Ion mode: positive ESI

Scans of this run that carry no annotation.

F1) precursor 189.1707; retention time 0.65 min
(84.0808 100.0)
(85.0832 7.9)
(130.0865 41.9)
(130.0983 9.7)
(131.0895 3.6)
(144.1404 14.2)

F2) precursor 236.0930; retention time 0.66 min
(149.0111 100.0)
(150.0147 4.9)
(151.0118 9.3)
(162.0429 71.0)
(163.0461 6.8)
(164.0395 3.1)
(176.0587 77.5)
(177.0634 11.6)

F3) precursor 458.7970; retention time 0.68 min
(130.0915 14.2)
(133.0546 15.9)
(147.0785 17.2)
(154.1323 25.1)
(168.0761 14.2)
(170.0786 15.9)
(175.1201 74.5)
(184.0750 28.0)
(198.1233 100.0)
(198.1440 25.1)
(213.0959 13.8)
(216.0658 17.2)
(228.1045 15.1)
(261.0296 23.9)
(324.0574 16.7)
(421.1805 18.8)
(457.1977 31.0)
(457.2114 40.6)

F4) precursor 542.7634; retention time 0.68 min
(104.1019 10.0)
(116.0699 10.0)
(130.0470 10.3)
(133.0988 10.8)
(207.0059 9.4)
(213.1227 9.4)
(214.1257 16.8)
(216.0631 57.8)
(238.0482 9.1)
(261.0370 19.9)
(268.1336 9.1)
(284.1248 10.0)
(299.0098 15.7)
(301.0101 100.0)
(301.0266 33.1)
(301.0836 9.7)
(348.1531 18.5)
(349.1620 10.0)

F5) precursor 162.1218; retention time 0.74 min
(85.0292 32.0)
(98.0596 4.7)
(102.0568 3.2)
(102.0911 42.4)
(103.0389 100.0)
(103.0947 5.3)
(104.0411 3.6)

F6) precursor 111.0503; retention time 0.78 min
(81.0447 26.8)
(94.0386 51.8)
(95.0233 100.0)
(95.0457 25.0)
(95.0562 25.9)

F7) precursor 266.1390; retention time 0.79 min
(86.0600 6.4)
(87.0445 4.2)
(98.0600 9.6)
(104.0711 3.1)
(116.0699 4.6)
(128.0706 5.3)
(144.0660 3.1)
(182.0824 7.7)
(194.0820 8.7)
(212.0930 5.3)
(230.1021 23.0)
(231.1027 3.3)
(248.1129 100.0)
(249.1156 12.3)

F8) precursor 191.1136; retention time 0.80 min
(84.0446 100.0)
(85.0485 8.1)
(102.0544 5.5)
(114.0547 3.3)
(127.0847 4.9)
(128.0702 44.4)
(130.0498 19.6)
(130.0756 4.5)
(156.0659 6.5)
(173.0906 5.3)
(174.0769 56.0)
(175.0807 6.3)

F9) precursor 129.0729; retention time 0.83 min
(81.0350 4.8)
(81.0471 21.7)
(82.0469 3.7)
(82.0646 7.1)
(83.0597 100.0)
(84.0448 34.8)
(84.0662 8.0)
(84.0839 3.5)
(85.0290 6.7)
(85.0496 3.3)
(111.0442 3.4)

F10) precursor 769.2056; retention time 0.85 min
(97.0295 5.4)
(126.0525 4.3)
(138.0545 17.5)
(144.0671 9.9)
(162.0770 20.7)
(168.0639 17.3)
(186.0761 29.2)
(204.0861 100.0)
(204.1102 7.6)
(205.0897 12.0)
(405.0058 11.1)
(566.0729 5.5)
(608.0854 19.8)
(609.0777 4.2)
(609.1116 3.4)

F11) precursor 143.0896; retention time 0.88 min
(84.0806 3.8)
(97.0765 100.0)
(98.0798 12.9)
(102.0559 4.1)

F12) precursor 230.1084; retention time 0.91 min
(126.0542 4.5)
(127.0329 18.2)
(140.0711 4.0)
(144.0648 6.1)
(158.0792 3.8)
(172.0592 29.1)
(172.0733 4.3)
(186.0761 100.0)
(186.1036 11.7)

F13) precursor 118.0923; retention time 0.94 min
(80.9730 94.3)
(86.0733 54.3)
(87.5266 100.0)
(91.1655 28.6)
(101.6780 31.4)

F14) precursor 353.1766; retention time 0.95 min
(128.0703 56.5)
(174.0745 100.0)
(188.0921 20.4)
(191.1053 21.2)
(208.0602 55.7)
(209.0615 19.6)
(236.1430 31.0)
(236.1897 19.6)
(238.0660 20.8)
(256.0786 38.0)
(269.1095 51.8)
(269.1422 24.7)
(271.1261 20.8)
(281.1118 42.4)
(317.1358 98.4)
(317.1840 26.7)
(318.1385 33.7)
(335.1415 18.0)

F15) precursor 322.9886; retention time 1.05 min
(97.0280 29.1)
(134.9723 54.7)
(151.9789 33.3)
(162.9688 42.7)
(162.9732 54.7)
(162.9755 31.6)
(177.9561 43.6)
(178.9650 35.0)
(187.9757 38.9)
(189.0092 22.6)
(203.9729 75.2)
(206.9584 37.6)
(223.9613 38.5)
(224.9721 47.0)
(231.9668 100.0)
(250.9906 32.5)
(321.0722 41.0)
(321.1326 21.4)

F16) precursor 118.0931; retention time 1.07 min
(72.9372 44.4)
(105.0584 100.0)
(110.8894 25.9)

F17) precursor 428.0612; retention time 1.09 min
(84.0812 3.5)
(97.0283 3.4)
(119.0346 5.8)
(136.0625 100.0)
(136.0774 12.7)
(137.0547 4.9)
(137.0652 6.9)
(143.0246 4.0)
(148.0547 4.2)
(204.0869 3.5)
(230.1036 5.0)
(248.1086 3.9)
(265.0983 4.0)
(265.1306 6.7)
(266.1239 3.7)
(348.0683 18.2)
(410.1735 16.0)
(426.1606 4.8)

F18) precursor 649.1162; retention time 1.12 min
(97.0283 55.6)
(213.0171 6.4)
(227.0651 6.9)
(325.0430 100.0)
(325.0926 3.6)
(325.1093 3.1)
(326.0413 12.4)
(326.0882 4.1)

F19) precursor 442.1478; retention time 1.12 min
(97.0282 44.2)
(97.0496 3.8)
(113.0345 4.8)
(118.0867 100.0)
(118.1135 4.2)
(119.0858 3.0)
(143.0292 5.4)
(213.0191 11.6)
(325.0412 35.1)
(326.0454 5.3)
(326.0667 3.0)
(379.1434 8.1)
(380.1315 3.1)
(397.1553 21.0)
(397.1783 6.5)
(398.1613 5.3)

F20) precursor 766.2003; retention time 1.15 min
(97.0264 57.6)
(118.0932 38.4)
(244.1282 30.8)
(247.1345 21.5)
(325.0388 100.0)
(343.1893 23.8)
(381.0811 20.3)
(397.1371 25.0)
(397.1538 57.0)
(398.1479 34.9)
(428.0302 23.8)
(441.1299 23.3)
(442.1271 72.1)
(442.1765 36.6)
(443.1192 25.6)
(444.0252 20.9)
(649.0821 45.3)
(650.0821 30.2)

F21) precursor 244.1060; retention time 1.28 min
(84.0451 9.8)
(95.0290 15.1)
(98.9834 9.4)
(112.0524 100.0)
(113.0566 16.8)
(125.0352 14.5)
(130.0501 27.5)
(147.0692 10.2)
(155.0468 9.8)
(162.0230 11.3)
(180.0609 13.8)
(181.0547 17.0)
(181.0954 39.2)
(181.1024 30.2)
(182.0754 15.1)
(182.0984 15.3)
(199.1081 54.9)
(209.0612 13.6)

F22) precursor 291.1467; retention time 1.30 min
(98.0613 22.5)
(130.0974 30.9)
(144.0679 14.3)
(158.0944 32.1)
(168.0677 22.2)
(175.1190 100.0)
(175.1401 24.5)
(176.1204 16.6)
(196.0585 22.7)
(212.1017 21.9)
(214.0690 16.3)
(214.0724 25.1)
(227.1022 18.7)
(232.0782 48.1)
(238.0842 31.5)
(238.1045 29.2)
(256.0919 21.3)
(272.1250 28.3)

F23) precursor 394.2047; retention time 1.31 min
(86.0578 67.1)
(104.0525 42.7)
(124.0792 44.1)
(130.0927 36.4)
(164.0726 39.9)
(169.0898 48.2)
(204.0884 29.4)
(226.0630 26.6)
(238.0672 34.3)
(244.0757 32.2)
(245.0753 36.4)
(256.0761 37.1)
(310.1409 100.0)
(310.1675 35.0)
(358.1615 63.6)
(358.1901 25.9)
(359.1662 63.6)
(376.1687 37.8)

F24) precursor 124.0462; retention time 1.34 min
(78.0341 55.5)
(79.0288 4.1)
(79.0382 8.8)
(80.0493 100.0)
(81.0525 8.1)
(96.0451 37.3)
(97.0474 4.9)
(122.0233 6.0)

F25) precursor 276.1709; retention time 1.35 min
(84.0430 24.8)
(100.0760 68.1)
(112.0765 53.6)
(129.1022 100.0)
(130.0488 19.8)
(130.0860 22.4)
(130.1069 11.1)
(147.1122 39.1)
(176.9839 34.8)
(182.0793 14.0)
(195.1136 81.7)
(196.1160 10.9)
(213.1224 18.7)
(240.1359 30.1)
(241.1221 13.1)
(241.1409 10.2)
(258.1483 40.5)
(259.1299 42.3)

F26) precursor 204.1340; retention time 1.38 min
(85.0280 100.0)
(86.0350 3.9)
(117.0698 5.2)
(117.9610 4.1)
(130.0819 4.6)
(131.9691 4.6)
(136.0627 4.4)
(136.9542 16.6)
(140.0358 5.5)
(144.1102 5.2)
(145.0176 4.3)
(145.0502 21.6)
(148.9577 4.4)
(155.9985 4.1)
(167.9689 4.4)
(169.0619 5.1)
(176.9707 4.3)
(179.9790 4.9)

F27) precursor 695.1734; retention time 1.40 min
(136.0617 47.8)
(137.0670 3.5)
(348.0707 100.0)
(349.0738 13.7)

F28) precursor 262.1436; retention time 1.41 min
(84.0468 77.6)
(84.9586 62.4)
(132.0636 43.2)
(135.9467 41.6)
(136.0632 100.0)
(136.9552 43.2)
(148.9890 45.6)
(149.0667 60.0)
(153.9581 63.2)
(153.9638 56.8)
(153.9674 40.0)
(156.0674 54.4)
(176.9862 47.2)
(177.0660 52.8)
(178.9984 80.8)
(203.0647 42.4)
(228.0527 38.4)
(260.1226 46.4)

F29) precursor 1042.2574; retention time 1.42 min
(136.0624 5.2)
(348.0704 100.0)
(348.1046 7.7)
(349.0704 12.9)
(695.1331 20.7)
(696.1271 5.1)

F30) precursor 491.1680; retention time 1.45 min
(97.0298 7.0)
(136.0623 100.0)
(136.0829 6.6)
(137.0674 3.8)
(348.0730 94.1)
(348.1119 5.4)
(349.0742 14.0)
(349.1362 4.7)
(350.0656 5.8)

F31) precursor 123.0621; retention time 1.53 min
(78.0339 17.0)
(80.0493 100.0)
(81.0537 12.5)
(96.0451 34.2)
(97.0473 3.6)
(105.0451 6.0)
(106.0267 7.8)

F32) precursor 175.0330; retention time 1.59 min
(84.0446 5.5)
(87.0057 17.6)
(89.0166 4.3)
(90.0377 5.5)
(100.0759 3.5)
(111.0077 100.0)
(112.0061 3.8)
(115.0118 4.3)
(125.0037 8.3)
(128.1070 9.5)
(129.0185 28.8)
(131.0685 6.9)
(138.8662 3.8)
(139.0027 62.5)
(157.0155 14.5)
(157.0385 4.8)
(158.0472 5.4)
(165.0337 4.8)

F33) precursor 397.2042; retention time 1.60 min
(84.0439 21.9)
(86.0603 100.0)
(124.0746 23.0)
(151.0863 22.6)
(169.1009 12.2)
(197.0901 35.0)
(198.0767 15.0)
(215.1020 21.9)
(215.1100 18.1)
(232.1184 17.5)
(250.1286 51.6)
(268.1401 90.0)
(269.1420 15.6)
(298.1287 26.6)
(362.1404 11.6)
(379.1696 24.3)
(380.1570 56.2)
(380.1861 11.5)

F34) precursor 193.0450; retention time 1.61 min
(87.0090 3.5)
(87.0261 6.3)
(88.0099 3.2)
(107.0492 22.7)
(107.0669 3.8)
(111.0071 100.0)
(112.0142 9.1)
(112.0498 3.5)
(115.0029 11.5)
(115.0233 3.8)
(129.0186 84.4)
(130.0208 3.5)
(135.0443 26.8)
(136.0484 3.7)
(139.0028 83.2)
(147.0283 5.0)
(157.0139 20.2)
(158.0318 3.5)

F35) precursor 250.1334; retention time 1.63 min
(81.0695 25.2)
(114.0551 21.9)
(121.0746 93.4)
(129.0180 65.6)
(139.0071 60.9)
(147.0276 36.4)
(157.0112 100.0)
(164.0930 21.9)
(165.0710 21.2)
(167.0417 22.5)
(185.0874 21.2)
(187.1044 52.3)
(202.0799 23.2)
(232.1028 44.4)
(232.1122 42.4)
(232.1158 65.6)
(232.1447 31.1)
(233.0937 35.1)

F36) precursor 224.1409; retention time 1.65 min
(91.0541 63.0)
(92.0565 24.2)
(93.0734 19.0)
(95.0543 16.8)
(95.0626 18.3)
(105.0474 10.4)
(109.0784 10.4)
(119.0525 10.1)
(121.0639 25.4)
(121.0737 15.6)
(134.0269 13.8)
(149.0212 9.8)
(165.0557 100.0)
(165.0665 22.3)
(166.0602 38.2)
(169.1137 11.6)
(176.0941 10.1)
(188.0524 11.0)

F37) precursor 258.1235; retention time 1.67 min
(84.0445 100.0)
(85.0464 3.6)
(101.0733 4.5)
(125.0015 3.3)
(129.0660 10.4)
(130.0500 53.2)
(130.0670 6.9)
(147.0777 12.2)
(147.0942 3.2)
(166.0520 4.8)
(167.0836 5.7)
(176.9829 6.0)
(195.0763 14.4)
(213.0811 4.3)
(223.0752 8.4)
(241.0828 23.7)
(242.0818 4.0)

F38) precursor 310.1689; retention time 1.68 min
(84.0468 8.9)
(91.0541 7.9)
(92.0486 8.4)
(93.0566 8.7)
(94.0650 8.2)
(104.0496 13.9)
(106.0641 6.8)
(109.0765 9.4)
(121.0759 100.0)
(122.0790 7.4)
(175.0865 12.4)
(187.0840 12.2)
(232.1062 40.4)
(232.1304 5.7)
(233.0977 8.3)
(238.1216 22.7)
(250.1186 47.9)
(251.1159 5.6)

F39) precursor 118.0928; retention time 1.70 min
(71.8846 24.4)
(86.8634 24.4)
(88.9314 46.3)
(96.0318 100.0)
(99.9473 53.7)
(112.0579 85.4)

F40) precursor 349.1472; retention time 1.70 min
(136.0608 61.8)
(147.9684 12.4)
(155.9694 14.3)
(157.9884 18.1)
(173.9887 26.7)
(175.1199 100.0)
(188.9772 10.8)
(191.9977 20.8)
(198.0655 13.0)
(216.0885 34.9)
(217.1313 16.3)
(247.9835 32.0)
(259.1436 10.8)
(265.9972 10.8)
(289.0199 13.5)
(289.1154 22.7)
(303.1203 14.1)
(331.1171 11.7)

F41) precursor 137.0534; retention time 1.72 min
(80.0500 4.3)
(93.0106 3.1)
(94.0377 23.4)
(94.0435 20.8)
(95.0434 5.2)
(97.0124 5.1)
(110.0353 100.0)
(111.0313 3.6)
(114.0453 4.2)
(116.9655 4.2)
(119.0363 59.9)
(120.0384 3.7)
(128.0463 6.9)

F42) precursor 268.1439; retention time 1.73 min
(84.0440 27.6)
(93.0570 6.0)
(94.0650 61.4)
(95.0684 6.9)
(104.0492 12.8)
(106.0645 14.3)
(121.0760 100.0)
(122.0600 29.3)
(122.0776 15.2)
(123.0673 27.0)
(130.0492 14.4)
(137.0455 49.7)
(138.0484 8.6)
(175.0864 8.1)
(232.1091 62.5)
(233.0917 18.9)
(233.1089 11.9)
(250.1221 15.6)

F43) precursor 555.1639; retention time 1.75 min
(106.0626 26.0)
(121.0758 45.6)
(130.0479 48.0)
(158.0128 26.0)
(204.0188 70.6)
(222.0285 51.5)
(232.1097 19.1)
(268.1279 90.7)
(287.0583 40.2)
(299.9955 26.0)
(309.1117 22.5)
(315.0507 55.4)
(333.0646 22.1)
(426.0789 56.9)
(428.0872 27.0)
(444.0970 100.0)
(446.0478 20.6)
(553.2049 22.1)

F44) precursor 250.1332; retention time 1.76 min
(84.0458 14.2)
(89.0402 4.8)
(91.0557 5.8)
(104.0486 8.8)
(105.0575 3.8)
(121.0758 100.0)
(121.0963 4.9)
(122.0769 6.1)
(122.0842 5.0)
(130.0502 6.6)
(135.0548 7.5)
(186.1015 10.8)
(187.0864 22.9)
(188.0894 4.9)
(232.1100 57.8)
(233.0906 15.0)
(233.1054 7.5)
(234.0934 5.7)

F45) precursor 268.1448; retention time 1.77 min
(84.0442 29.6)
(91.0543 7.2)
(94.0653 84.5)
(95.0682 6.2)
(104.0495 11.2)
(106.0647 12.1)
(121.0761 100.0)
(122.0602 39.2)
(122.0790 10.3)
(123.0677 25.0)
(130.0504 27.6)
(139.0863 7.4)
(175.0864 7.5)
(187.0862 11.2)
(232.1089 52.1)
(233.0919 15.6)
(233.1108 14.2)
(250.1190 17.6)

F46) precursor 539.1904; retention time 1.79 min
(94.0619 22.3)
(94.0687 21.4)
(121.0719 28.0)
(123.0665 27.6)
(233.1107 18.4)
(234.0922 13.8)
(250.1217 33.8)
(250.1434 25.0)
(251.1241 54.2)
(251.1383 21.6)
(252.1272 18.2)
(253.9521 13.6)
(268.1306 100.0)
(269.1344 41.9)
(270.1339 15.7)
(273.0692 16.9)
(412.0872 30.7)
(412.1013 20.0)

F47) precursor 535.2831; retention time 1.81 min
(94.0637 10.7)
(121.0762 30.0)
(122.0600 4.2)
(123.0684 8.3)
(130.0502 6.0)
(187.0846 5.4)
(232.1090 22.2)
(233.0918 4.5)
(233.1096 3.3)
(250.1186 100.0)
(250.1581 3.4)
(251.1220 11.8)
(268.1293 89.8)
(268.1643 4.6)
(269.1306 10.4)

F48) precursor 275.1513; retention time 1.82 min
(84.0442 17.3)
(86.0589 100.0)
(97.0300 30.7)
(97.0324 21.5)
(108.0425 9.9)
(112.0885 15.1)
(130.0497 30.4)
(140.0832 18.8)
(147.0759 17.6)
(164.0716 18.4)
(175.1189 70.2)
(176.9838 41.8)
(197.0909 20.3)
(202.9979 16.1)
(216.0909 35.1)
(216.1061 13.8)
(238.0738 22.4)
(240.0971 20.3)

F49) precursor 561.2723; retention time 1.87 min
(94.0654 14.0)
(121.0760 28.2)
(130.0515 6.8)
(232.1088 27.6)
(233.0892 5.7)
(233.1045 5.8)
(250.1190 70.0)
(250.1475 10.8)
(251.1223 9.4)
(268.1302 100.0)
(268.1644 6.6)
(269.1321 9.7)

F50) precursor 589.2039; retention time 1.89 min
(121.0772 60.5)
(187.1047 27.4)
(196.0106 34.7)
(249.0199 29.0)
(250.1182 70.9)
(250.1410 39.5)
(261.0322 29.8)
(268.1136 46.0)
(268.1301 100.0)
(294.1240 42.7)
(295.0534 43.6)
(322.0489 33.9)
(345.9485 28.2)
(348.0987 28.2)
(421.1065 57.3)
(425.0362 30.6)
(506.8777 28.2)
(553.1403 36.3)

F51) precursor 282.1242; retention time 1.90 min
(84.0443 100.0)
(92.0482 19.7)
(108.0466 45.2)
(130.0482 91.4)
(130.0676 20.3)
(135.0628 16.1)
(136.0380 50.4)
(137.0454 24.4)
(150.0293 15.1)
(151.0492 16.1)
(153.0644 32.0)
(175.0874 54.5)
(179.0022 26.5)
(201.0682 15.6)
(218.0970 15.1)
(219.0766 61.0)
(235.1319 15.1)
(280.0892 16.6)

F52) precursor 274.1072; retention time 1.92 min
(81.0323 15.0)
(84.0454 20.9)
(97.0286 96.9)
(109.0254 14.5)
(114.0604 15.8)
(114.9774 13.7)
(126.0508 17.6)
(130.0517 68.5)
(142.0513 54.4)
(154.0500 12.0)
(164.0792 23.2)
(176.9840 67.9)
(177.9852 13.7)
(192.0654 34.1)
(226.0709 14.2)
(238.0709 100.0)
(238.0874 13.0)
(239.0741 18.8)

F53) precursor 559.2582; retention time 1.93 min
(121.0760 21.7)
(122.0652 5.7)
(127.0375 4.7)
(130.0482 12.2)
(139.0864 5.5)
(185.0499 5.8)
(221.1005 4.9)
(232.1082 21.9)
(250.1172 100.0)
(251.1212 10.1)
(261.0198 4.7)
(268.1288 77.9)
(268.1500 14.4)
(269.1393 11.6)
(381.9804 8.3)
(465.1014 4.7)
(472.3330 5.4)
(499.2178 5.1)

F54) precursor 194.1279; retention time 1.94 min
(106.9038 10.4)
(107.0506 91.2)
(108.1340 8.0)
(110.0671 22.4)
(128.0662 11.2)
(130.0505 23.2)
(135.0418 100.0)
(136.0092 12.0)
(136.0484 23.2)
(137.0448 19.2)
(138.0736 26.4)
(139.0755 22.4)
(145.0268 24.8)
(153.9917 17.6)
(172.9796 14.4)
(176.0558 20.8)
(194.1297 10.4)

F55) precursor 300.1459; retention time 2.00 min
(85.0268 43.2)
(87.0475 9.6)
(97.0295 19.9)
(101.0207 15.1)
(109.0326 14.3)
(111.0454 23.6)
(111.0603 9.8)
(127.0317 22.5)
(127.0398 39.0)
(129.0591 14.6)
(145.0486 27.1)
(147.0641 84.1)
(147.0826 23.9)
(163.0627 22.5)
(165.0764 100.0)
(174.0948 10.3)
(183.0885 10.3)
(247.0807 76.4)

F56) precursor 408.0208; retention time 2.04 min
(121.0757 8.2)
(161.9642 41.0)
(162.9662 16.4)
(179.9734 22.9)
(190.9626 39.3)
(207.9659 100.0)
(208.9843 10.3)
(225.9797 61.4)
(289.9669 12.6)
(290.9790 25.7)
(291.9735 9.3)
(307.9803 38.0)
(307.9987 16.7)
(308.9923 42.9)
(325.9916 49.0)
(326.0349 9.0)
(326.9962 9.0)
(368.0333 13.6)

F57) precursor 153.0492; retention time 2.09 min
(89.9404 3.6)
(107.0527 3.4)
(108.0815 3.2)
(110.0351 100.0)
(111.0329 8.4)
(128.0472 3.8)
(128.0611 3.2)
(129.0452 3.1)
(136.0159 25.9)

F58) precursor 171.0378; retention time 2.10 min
(86.0222 8.1)
(91.0545 8.8)
(97.0278 100.0)
(97.0441 22.8)
(102.0581 15.4)
(107.0226 25.0)
(111.0506 10.3)
(115.0250 18.4)
(115.9611 22.8)
(125.0260 39.0)
(136.0324 18.4)
(137.0556 7.4)
(146.0869 18.4)
(151.9714 4.4)
(153.0414 5.1)
(153.0717 16.2)
(154.0468 15.4)
(155.0249 16.9)

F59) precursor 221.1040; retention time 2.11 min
(90.0467 13.5)
(91.0580 22.1)
(103.0535 27.2)
(122.0347 11.1)
(124.0394 14.8)
(130.0643 27.5)
(131.0521 20.2)
(133.9966 14.8)
(137.9585 9.2)
(148.0755 19.7)
(148.1013 9.7)
(149.9964 9.2)
(153.9547 12.1)
(158.0604 28.3)
(159.0640 11.3)
(171.0101 9.7)
(176.0685 56.9)
(204.0662 100.0)

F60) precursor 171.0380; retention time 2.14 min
(83.0155 32.6)
(84.0403 10.9)
(85.0774 53.0)
(87.0461 10.4)
(95.0144 10.4)
(97.0276 76.5)
(98.0328 14.9)
(106.0745 14.9)
(110.0286 13.1)
(111.0071 11.8)
(111.0556 36.6)
(112.0790 17.2)
(124.0207 12.7)
(125.0233 100.0)
(134.0630 13.6)
(138.0502 14.0)
(153.0414 14.0)
(154.0259 14.0)

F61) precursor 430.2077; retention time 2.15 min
(84.0441 7.3)
(92.0484 6.6)
(120.0424 8.4)
(136.0618 23.4)
(137.0707 47.4)
(137.0840 8.5)
(138.0754 8.4)
(147.0660 15.7)
(203.0812 16.5)
(238.1191 6.3)
(248.1067 15.1)
(249.0856 15.6)
(266.1119 100.0)
(267.1133 9.5)
(267.1416 6.6)
(268.1132 5.8)
(348.0722 6.8)
(430.2108 9.7)

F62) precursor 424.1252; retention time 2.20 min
(84.0445 7.2)
(114.0004 16.7)
(156.0113 20.6)
(174.0235 7.1)
(186.0220 8.0)
(192.0319 73.4)
(214.0179 22.4)
(232.0280 7.6)
(259.0381 66.2)
(260.0226 27.1)
(260.0386 10.4)
(277.0490 28.6)
(278.0365 7.0)
(295.0603 100.0)
(295.0926 10.1)
(296.0648 9.8)
(297.0568 8.1)
(349.0705 42.2)

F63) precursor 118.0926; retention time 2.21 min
(70.6016 12.8)
(76.2837 12.8)
(86.5355 25.5)
(88.6891 14.9)
(96.4313 27.6)
(99.0296 100.0)

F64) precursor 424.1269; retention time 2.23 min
(84.0439 7.8)
(114.0005 18.5)
(116.0167 8.0)
(156.0113 22.3)
(174.0212 10.2)
(186.0228 9.9)
(189.0323 5.7)
(192.0325 60.7)
(193.0374 5.9)
(214.0168 24.1)
(241.0265 5.4)
(259.0380 62.6)
(260.0220 27.1)
(277.0479 30.7)
(278.0337 10.3)
(295.0591 100.0)
(296.0611 15.6)
(349.0695 39.4)

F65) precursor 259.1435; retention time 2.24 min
(84.0466 4.4)
(84.0806 59.2)
(85.0880 5.1)
(114.0589 3.2)
(122.0980 3.1)
(168.1008 6.8)
(170.0793 5.0)
(195.1121 24.6)
(196.1163 6.7)
(213.1237 100.0)
(213.1501 7.4)
(214.1271 14.1)

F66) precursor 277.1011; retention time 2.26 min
(84.0449 21.3)
(118.9433 13.4)
(130.0500 15.2)
(148.9895 18.3)
(149.0241 42.7)
(153.9562 19.8)
(158.9740 49.9)
(162.9716 14.2)
(176.9855 100.0)
(177.0094 9.8)
(179.0025 21.1)
(194.9958 15.7)
(200.0025 13.1)
(202.9998 34.9)
(204.0096 15.6)
(213.0926 20.5)
(219.0596 12.6)
(236.0317 16.0)

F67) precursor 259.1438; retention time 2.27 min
(84.0452 4.5)
(84.0808 56.7)
(85.0847 4.3)
(114.0547 5.3)
(122.0941 3.8)
(168.1016 5.3)
(170.0810 4.9)
(195.1127 30.6)
(196.1161 5.7)
(213.1233 100.0)
(213.1478 7.9)
(214.1273 17.1)

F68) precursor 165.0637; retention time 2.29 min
(80.0158 3.5)
(90.9012 3.8)
(91.0575 14.7)
(95.0485 100.0)
(103.0529 10.2)
(107.0517 9.4)
(107.0669 3.7)
(109.0768 5.3)
(119.0502 15.6)
(120.0526 7.5)
(123.0446 75.5)
(123.0631 9.4)
(124.0502 9.3)
(136.1074 5.0)
(147.0406 9.1)
(148.0399 3.7)
(148.0510 4.7)
(149.8746 3.5)

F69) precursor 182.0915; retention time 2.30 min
(91.0543 80.6)
(92.0579 7.6)
(95.0496 22.9)
(96.0530 3.6)
(107.0490 22.1)
(109.0664 4.2)
(117.0559 3.6)
(119.0490 57.5)
(120.0531 6.4)
(121.0647 4.6)
(123.0440 58.4)
(124.0470 7.1)
(136.0755 100.0)
(137.0793 13.4)
(147.0439 17.9)
(165.0546 12.8)

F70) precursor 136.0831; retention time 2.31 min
(91.0544 100.0)
(92.0559 8.6)
(94.0417 5.8)
(107.0488 24.3)
(109.0649 4.5)
(118.0676 4.0)
(119.0479 20.2)

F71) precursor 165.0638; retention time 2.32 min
(91.0542 52.1)
(92.0597 6.8)
(94.0425 8.3)
(95.0493 100.0)
(95.0617 14.5)
(95.1122 3.9)
(96.0498 3.8)
(96.0588 3.7)
(102.0442 3.5)
(103.0550 9.3)
(104.0566 5.5)
(109.0656 7.4)
(119.0489 44.1)
(120.0484 6.2)
(121.0788 3.8)
(123.0448 93.3)
(124.0482 9.2)
(147.0415 7.4)

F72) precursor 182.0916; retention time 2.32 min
(91.0542 78.8)
(92.0583 8.2)
(94.0404 3.5)
(95.0488 20.6)
(103.0554 3.3)
(107.0489 21.7)
(118.0657 4.0)
(119.0490 49.7)
(120.0518 6.9)
(123.0436 60.8)
(124.0472 6.5)
(136.0761 100.0)
(137.0799 13.0)
(147.0443 20.6)
(165.0546 10.3)

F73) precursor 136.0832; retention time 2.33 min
(91.0542 100.0)
(92.0573 11.4)
(107.0478 21.5)
(109.0652 7.9)
(118.0654 6.2)
(119.0489 13.2)

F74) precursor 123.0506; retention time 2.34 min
(76.0178 6.2)
(77.0369 9.4)
(78.0331 4.5)
(78.0452 5.1)
(81.0350 5.3)
(91.0545 5.8)
(94.0373 12.0)
(95.0493 100.0)
(95.0604 23.4)
(95.0756 6.7)
(96.0498 7.8)
(121.0283 5.6)
(121.0653 3.6)
